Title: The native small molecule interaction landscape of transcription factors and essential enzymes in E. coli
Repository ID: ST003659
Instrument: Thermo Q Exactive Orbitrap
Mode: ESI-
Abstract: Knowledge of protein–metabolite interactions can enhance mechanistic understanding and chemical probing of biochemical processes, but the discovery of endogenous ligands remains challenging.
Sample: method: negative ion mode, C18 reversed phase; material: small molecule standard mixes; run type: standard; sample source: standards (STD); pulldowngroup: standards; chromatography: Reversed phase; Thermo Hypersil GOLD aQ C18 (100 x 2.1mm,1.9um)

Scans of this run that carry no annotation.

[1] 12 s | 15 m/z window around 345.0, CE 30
MZ=55.4|INT=55.2
MZ=70.0|INT=44.0
MZ=72.6|INT=45.2
MZ=72.8|INT=43.5
MZ=79.3|INT=51.1
MZ=91.8|INT=100.0
MZ=138.2|INT=49.9
MZ=181.9|INT=49.8
MZ=284.9|INT=50.4
MZ=310.4|INT=53.6

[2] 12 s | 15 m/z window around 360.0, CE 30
MZ=50.4|INT=44.6
MZ=63.8|INT=48.8
MZ=70.5|INT=45.8
MZ=79.0|INT=44.2
MZ=79.8|INT=44.6
MZ=91.8|INT=100.0
MZ=112.2|INT=50.2
MZ=147.1|INT=54.4
MZ=150.3|INT=53.5
MZ=226.0|INT=49.9

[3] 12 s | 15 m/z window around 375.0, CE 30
MZ=61.7|INT=72.4
MZ=79.0|INT=91.9
MZ=85.9|INT=74.5
MZ=114.0|INT=75.1
MZ=134.0|INT=100.0
MZ=146.3|INT=71.8
MZ=185.0|INT=80.4
MZ=197.1|INT=96.7
MZ=210.3|INT=77.5
MZ=265.4|INT=90.6

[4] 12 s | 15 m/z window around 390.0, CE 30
MZ=83.0|INT=68.4
MZ=83.8|INT=68.2
MZ=85.0|INT=80.0
MZ=129.3|INT=89.1
MZ=155.3|INT=70.8
MZ=161.6|INT=82.9
MZ=172.1|INT=86.2
MZ=240.7|INT=78.7
MZ=273.5|INT=88.0
MZ=366.3|INT=100.0

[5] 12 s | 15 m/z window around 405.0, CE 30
MZ=51.3|INT=74.2
MZ=54.5|INT=71.2
MZ=60.6|INT=70.2
MZ=66.4|INT=70.3
MZ=84.0|INT=89.5
MZ=108.0|INT=92.1
MZ=150.7|INT=94.6
MZ=159.9|INT=100.0

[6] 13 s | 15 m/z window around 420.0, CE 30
MZ=66.1|INT=77.0
MZ=134.3|INT=79.2
MZ=144.3|INT=88.7
MZ=192.0|INT=75.0
MZ=203.7|INT=82.8
MZ=265.0|INT=100.0
MZ=353.5|INT=85.6
MZ=357.4|INT=87.5

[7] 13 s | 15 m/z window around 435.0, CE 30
MZ=60.4|INT=46.1
MZ=64.1|INT=45.7
MZ=91.8|INT=100.0
MZ=195.3|INT=52.8
MZ=214.8|INT=58.0
MZ=259.9|INT=55.8
MZ=290.1|INT=56.0

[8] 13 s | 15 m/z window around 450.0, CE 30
MZ=57.2|INT=69.0
MZ=57.2|INT=73.4
MZ=79.0|INT=76.2
MZ=100.1|INT=93.3
MZ=128.8|INT=85.4
MZ=211.2|INT=100.0
MZ=241.5|INT=93.7
MZ=268.5|INT=90.6
MZ=272.6|INT=84.9
MZ=427.9|INT=92.6

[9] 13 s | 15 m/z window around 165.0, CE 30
MZ=69.0|INT=23.4
MZ=91.0|INT=35.0
MZ=103.0|INT=82.4
MZ=105.0|INT=25.5
MZ=116.9|INT=31.5
MZ=119.0|INT=28.9
MZ=131.0|INT=100.0
MZ=133.0|INT=34.4
MZ=153.0|INT=27.6
MZ=154.9|INT=46.2

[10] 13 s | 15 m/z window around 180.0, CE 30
MZ=119.0|INT=54.4
MZ=147.0|INT=100.0
MZ=149.0|INT=6.2
MZ=150.9|INT=7.2
MZ=154.9|INT=42.8
MZ=155.9|INT=5.9
MZ=168.9|INT=10.1
MZ=173.0|INT=7.5
MZ=175.0|INT=8.1
MZ=178.9|INT=9.6

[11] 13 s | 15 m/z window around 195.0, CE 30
MZ=91.0|INT=33.5
MZ=119.0|INT=51.6
MZ=149.0|INT=28.6
MZ=150.9|INT=29.4
MZ=155.0|INT=21.3
MZ=164.9|INT=100.0
MZ=168.9|INT=22.8
MZ=170.9|INT=25.5
MZ=190.9|INT=27.0
MZ=193.0|INT=19.8

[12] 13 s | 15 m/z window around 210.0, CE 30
MZ=119.0|INT=8.7
MZ=135.0|INT=9.4
MZ=153.0|INT=17.1
MZ=163.0|INT=10.3
MZ=177.0|INT=15.8
MZ=179.0|INT=7.5
MZ=181.0|INT=100.0
MZ=182.0|INT=16.1
MZ=183.0|INT=17.6
MZ=194.9|INT=8.4
